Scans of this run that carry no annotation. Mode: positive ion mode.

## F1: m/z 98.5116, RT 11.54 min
BIG PEAKS, above 50% of base peak	87.0037 / 96.0092
MID-SIZE PEAKS, 15-50%	97.0098
SMALL PEAKS, below 15%	78.0012 / 88.0062 / 90.9456 / 91.9140 / 91.9736 / 92.9466 / 95.0126

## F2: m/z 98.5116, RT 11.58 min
BIG PEAKS, above 50% of base peak	87.0039 / 96.0087
MID-SIZE PEAKS, 15-50%	97.0076
SMALL PEAKS, below 15%	88.0042 / 90.9434 / 92.9443 / 95.0083

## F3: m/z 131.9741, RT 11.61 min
BIG PEAKS, above 50% of base peak	97.0100
MID-SIZE PEAKS, 15-50%	86.0927 / 88.0039 / 89.0024 / 90.9038 / 90.9480 / 90.9772 / 100.0141 / 106.0098 / 107.0129 / 108.9581 / 109.0169 / 114.0960 / 118.0092 / 118.9669 / 121.0215 / 125.9658
SMALL PEAKS, below 15%	93.9517 / 98.9357 / 108.0108 / 112.0150 / 113.9646 / 114.9658 / 117.9610 / 131.9728

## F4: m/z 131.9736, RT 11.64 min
BIG PEAKS, above 50% of base peak	86.0987 / 90.9495 / 97.0083 / 107.0110 / 109.0180 / 113.9567
MID-SIZE PEAKS, 15-50%	88.0043 / 98.0122 / 106.0152 / 108.0120 / 110.0160 / 111.0218 / 112.9610 / 115.9633 / 118.0210 / 119.9573 / 120.0233 / 121.9687 / 131.9750
SMALL PEAKS, below 15%	107.9763

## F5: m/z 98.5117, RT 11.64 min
BIG PEAKS, above 50% of base peak	87.0052 / 96.0085
MID-SIZE PEAKS, 15-50%	97.0076
SMALL PEAKS, below 15%	88.0096 / 88.9663 / 89.0009 / 90.9471 / 95.0112

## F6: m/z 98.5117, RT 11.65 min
BIG PEAKS, above 50% of base peak	87.0044 / 96.0076
MID-SIZE PEAKS, 15-50%	97.0099
SMALL PEAKS, below 15%	76.9320 / 79.0002 / 87.0490 / 88.0041

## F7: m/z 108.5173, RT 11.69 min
BIG PEAKS, above 50% of base peak	87.0025 / 96.0082
SMALL PEAKS, below 15%	77.0009 / 77.9977 / 79.0203 / 86.0059 / 87.0592 / 94.9991 / 95.0141 / 96.1175 / 97.0120 / 97.8982 / 98.0153 / 99.9458 / 105.0129 / 107.0162

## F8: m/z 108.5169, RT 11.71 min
BIG PEAKS, above 50% of base peak	87.0037 / 96.0084
MID-SIZE PEAKS, 15-50%	95.0114 / 105.0132 / 106.0131
SMALL PEAKS, below 15%	81.0540 / 86.0044 / 88.0065 / 92.0574 / 94.9938 / 98.0103 / 99.9466

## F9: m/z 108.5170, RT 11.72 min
BIG PEAKS, above 50% of base peak	87.0029 / 96.0093
MID-SIZE PEAKS, 15-50%	97.0099 / 98.0113 / 105.0110
SMALL PEAKS, below 15%	84.0027 / 86.0055 / 87.0409 / 87.0763 / 89.9994 / 104.0174 / 105.1018 / 106.0177

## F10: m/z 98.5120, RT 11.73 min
BIG PEAKS, above 50% of base peak	87.0047 / 96.0093 / 97.0085
MID-SIZE PEAKS, 15-50%	88.0047
SMALL PEAKS, below 15%	87.0701 / 88.9637 / 90.9467

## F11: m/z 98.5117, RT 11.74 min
BIG PEAKS, above 50% of base peak	87.0042 / 96.0092 / 97.0081
MID-SIZE PEAKS, 15-50%	88.0028
SMALL PEAKS, below 15%	77.9973 / 86.0119 / 87.0996 / 90.9497 / 92.9493 / 95.0089

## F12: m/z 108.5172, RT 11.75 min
BIG PEAKS, above 50% of base peak	96.0081
MID-SIZE PEAKS, 15-50%	86.0068 / 87.0052 / 98.0141 / 105.0143 / 106.0157
SMALL PEAKS, below 15%	88.0025 / 96.0749 / 104.9943

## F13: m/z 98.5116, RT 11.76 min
BIG PEAKS, above 50% of base peak	87.0043 / 96.0099 / 97.0093
MID-SIZE PEAKS, 15-50%	88.0047 / 90.9482
SMALL PEAKS, below 15%	83.9958 / 85.9860 / 86.0074 / 89.9490

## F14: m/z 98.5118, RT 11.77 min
BIG PEAKS, above 50% of base peak	87.0039 / 96.0088 / 97.0093
MID-SIZE PEAKS, 15-50%	88.0041 / 95.0121

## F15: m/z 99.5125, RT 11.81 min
BIG PEAKS, above 50% of base peak	97.0098
MID-SIZE PEAKS, 15-50%	87.0056 / 88.0045 / 96.0101 / 98.0080
SMALL PEAKS, below 15%	90.9494 / 95.9855 / 97.0738

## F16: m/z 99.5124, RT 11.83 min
BIG PEAKS, above 50% of base peak	97.0093
MID-SIZE PEAKS, 15-50%	96.0080
SMALL PEAKS, below 15%	74.9361 / 86.9854 / 87.0047 / 88.0037 / 89.0024 / 90.9452

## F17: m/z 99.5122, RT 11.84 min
BIG PEAKS, above 50% of base peak	87.0018 / 97.0089
MID-SIZE PEAKS, 15-50%	98.0080
SMALL PEAKS, below 15%	83.0454 / 88.0039 / 88.9997 / 96.0103

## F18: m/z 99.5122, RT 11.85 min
BIG PEAKS, above 50% of base peak	97.0095
MID-SIZE PEAKS, 15-50%	88.0035 / 98.0050
SMALL PEAKS, below 15%	89.0003 / 96.0055 / 97.0322 / 97.0538

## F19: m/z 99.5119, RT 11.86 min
BIG PEAKS, above 50% of base peak	97.0084
MID-SIZE PEAKS, 15-50%	87.0043 / 96.0109 / 98.0057
SMALL PEAKS, below 15%	74.9346 / 89.0043

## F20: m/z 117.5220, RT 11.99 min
BIG PEAKS, above 50% of base peak	76.9320 / 94.9411 / 115.9662
MID-SIZE PEAKS, 15-50%	75.0567 / 89.9389 / 92.9468 / 107.0182 / 113.0222 / 113.9633

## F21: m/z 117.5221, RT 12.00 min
BIG PEAKS, above 50% of base peak	76.9329 / 94.9422
MID-SIZE PEAKS, 15-50%	96.0065 / 112.9530
SMALL PEAKS, below 15%	74.9391 / 115.9633

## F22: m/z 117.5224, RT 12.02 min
BIG PEAKS, above 50% of base peak	76.9329
MID-SIZE PEAKS, 15-50%	85.9449 / 94.9441 / 115.9677
SMALL PEAKS, below 15%	92.9437 / 95.9598 / 112.9510

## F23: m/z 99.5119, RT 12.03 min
BIG PEAKS, above 50% of base peak	97.0092
MID-SIZE PEAKS, 15-50%	88.0043
SMALL PEAKS, below 15%	79.9996 / 87.0041 / 89.0026 / 98.0075

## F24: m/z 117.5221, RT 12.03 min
BIG PEAKS, above 50% of base peak	76.9324 / 94.9437
MID-SIZE PEAKS, 15-50%	112.9521
SMALL PEAKS, below 15%	75.9216 / 75.9441 / 104.9378 / 113.0239

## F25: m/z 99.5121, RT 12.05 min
BIG PEAKS, above 50% of base peak	97.0095
MID-SIZE PEAKS, 15-50%	88.0036 / 98.0069
SMALL PEAKS, below 15%	78.9975 / 89.0008 / 96.0103

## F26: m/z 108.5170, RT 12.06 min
BIG PEAKS, above 50% of base peak	96.0094 / 97.0077 / 98.0121 / 106.0131 / 107.0150
MID-SIZE PEAKS, 15-50%	83.9976 / 87.0048 / 88.0039
SMALL PEAKS, below 15%	91.8996 / 93.0452 / 97.9713 / 102.0673

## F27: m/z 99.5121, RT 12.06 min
BIG PEAKS, above 50% of base peak	97.0089
MID-SIZE PEAKS, 15-50%	88.0039 / 98.0061
SMALL PEAKS, below 15%	74.9367 / 78.9994 / 79.9959 / 84.9898 / 87.0053 / 89.0021 / 89.9550 / 91.0079 / 92.9507 / 94.9446 / 96.0082

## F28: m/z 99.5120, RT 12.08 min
BIG PEAKS, above 50% of base peak	97.0088
MID-SIZE PEAKS, 15-50%	88.0029 / 98.0076
SMALL PEAKS, below 15%	74.9363 / 78.9968 / 89.0007 / 92.9476 / 96.0086

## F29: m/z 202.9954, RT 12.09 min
BIG PEAKS, above 50% of base peak	133.9729 / 151.9867 / 179.9792
MID-SIZE PEAKS, 15-50%	91.9647 / 115.9606 / 132.9701 / 135.9660 / 154.0034 / 160.0912 / 196.9637 / 197.9848 / 198.9698
SMALL PEAKS, below 15%	105.9503 / 114.9551 / 116.9541 / 116.9833 / 117.9780 / 136.9855 / 143.9659 / 149.9702 / 153.9806 / 156.9850 / 161.1013 / 162.1051 / 167.9782 / 177.9537 / 187.0963 / 197.9604

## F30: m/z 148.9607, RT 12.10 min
BIG PEAKS, above 50% of base peak	116.9719 / 148.9623
SMALL PEAKS, below 15%	93.9542 / 107.9588 / 108.9818 / 115.9610 / 122.0207 / 126.9664 / 130.9474 / 132.9667 / 142.9653

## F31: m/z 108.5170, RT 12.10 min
BIG PEAKS, above 50% of base peak	96.0075 / 97.0098 / 98.0134 / 106.0128
MID-SIZE PEAKS, 15-50%	88.0030 / 107.0119
SMALL PEAKS, below 15%	77.9986 / 78.9789 / 85.0095 / 86.1065 / 87.0018 / 89.9505 / 91.0124 / 94.9443 / 96.0792 / 97.1364 / 97.9508 / 98.9521 / 101.0119 / 105.0131

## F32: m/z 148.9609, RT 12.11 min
BIG PEAKS, above 50% of base peak	148.9612
MID-SIZE PEAKS, 15-50%	116.9727
SMALL PEAKS, below 15%	95.9481 / 117.9673 / 118.9688 / 120.9646 / 124.9668 / 132.9892 / 133.0711 / 137.0235 / 140.9738 / 141.9589 / 142.9694

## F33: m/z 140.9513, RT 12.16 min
BIG PEAKS, above 50% of base peak	140.9503
MID-SIZE PEAKS, 15-50%	116.9731
SMALL PEAKS, below 15%	82.0253 / 85.9460 / 96.8848 / 96.9768 / 108.9562 / 114.9791 / 118.9660 / 119.9469 / 120.9562 / 135.9581 / 136.9542

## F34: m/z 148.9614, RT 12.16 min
BIG PEAKS, above 50% of base peak	148.9639
MID-SIZE PEAKS, 15-50%	116.9717
SMALL PEAKS, below 15%	89.9075 / 95.9554 / 109.0381 / 115.9639 / 118.9676 / 121.0395 / 123.0901 / 126.9715 / 134.0694 / 135.0748 / 135.9678 / 142.8300

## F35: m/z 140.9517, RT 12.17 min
BIG PEAKS, above 50% of base peak	140.9512
MID-SIZE PEAKS, 15-50%	118.9659
SMALL PEAKS, below 15%	75.9226 / 96.9684 / 99.0566 / 100.9359 / 107.9468 / 112.9564 / 112.9674 / 113.9672 / 115.9619 / 116.9686 / 116.9894 / 117.9397 / 117.9580 / 118.9437 / 119.0112 / 120.9605 / 130.9752 / 135.9939

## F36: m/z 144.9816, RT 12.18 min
BIG PEAKS, above 50% of base peak	121.9653
MID-SIZE PEAKS, 15-50%	93.9570 / 123.9644 / 135.9720 / 144.9800
SMALL PEAKS, below 15%	85.0387 / 91.0515 / 94.9456 / 98.0591 / 99.0439 / 114.9594 / 116.9484 / 116.9715 / 117.9568 / 117.9814 / 118.0588 / 118.9674 / 122.8986 / 122.9667 / 125.9406 / 125.9671 / 127.0395 / 127.9722 / 128.9610 / 131.9631 / 132.9702 / 133.9701 / 134.9604

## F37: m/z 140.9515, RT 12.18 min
BIG PEAKS, above 50% of base peak	140.9500
MID-SIZE PEAKS, 15-50%	98.9768
SMALL PEAKS, below 15%	83.9292 / 90.9473 / 97.0294 / 102.9594 / 103.9542 / 106.9575 / 108.9396 / 110.0154 / 114.9808 / 115.9543 / 116.9680 / 117.9453 / 117.9722 / 118.9668 / 119.9448 / 120.9435 / 130.0244 / 131.9489 / 131.9741

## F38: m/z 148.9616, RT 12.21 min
BIG PEAKS, above 50% of base peak	116.9733
MID-SIZE PEAKS, 15-50%	118.9669 / 148.9615
SMALL PEAKS, below 15%	90.8970 / 109.9178 / 117.9597 / 126.9545 / 127.9410 / 130.9480 / 132.0037 / 133.0750 / 145.9687

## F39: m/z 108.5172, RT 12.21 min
BIG PEAKS, above 50% of base peak	87.0046 / 96.0090 / 105.0149
MID-SIZE PEAKS, 15-50%	95.0942 / 97.0099 / 98.0132 / 106.0150
SMALL PEAKS, below 15%	77.9962 / 83.0590 / 86.0071 / 89.0026 / 89.9515 / 92.1245 / 95.0090 / 97.0283 / 99.9236 / 99.9485 / 100.0132 / 104.0180 / 105.9952

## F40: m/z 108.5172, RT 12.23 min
BIG PEAKS, above 50% of base peak	87.0039 / 96.0092 / 98.0107
MID-SIZE PEAKS, 15-50%	86.0078 / 97.0100 / 105.0145 / 106.0170
SMALL PEAKS, below 15%	77.9968 / 81.9346 / 90.9479 / 95.0075 / 98.9373 / 99.9482

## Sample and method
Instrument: maXis 4G
Run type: blank
Project: AMG Bloom Attack
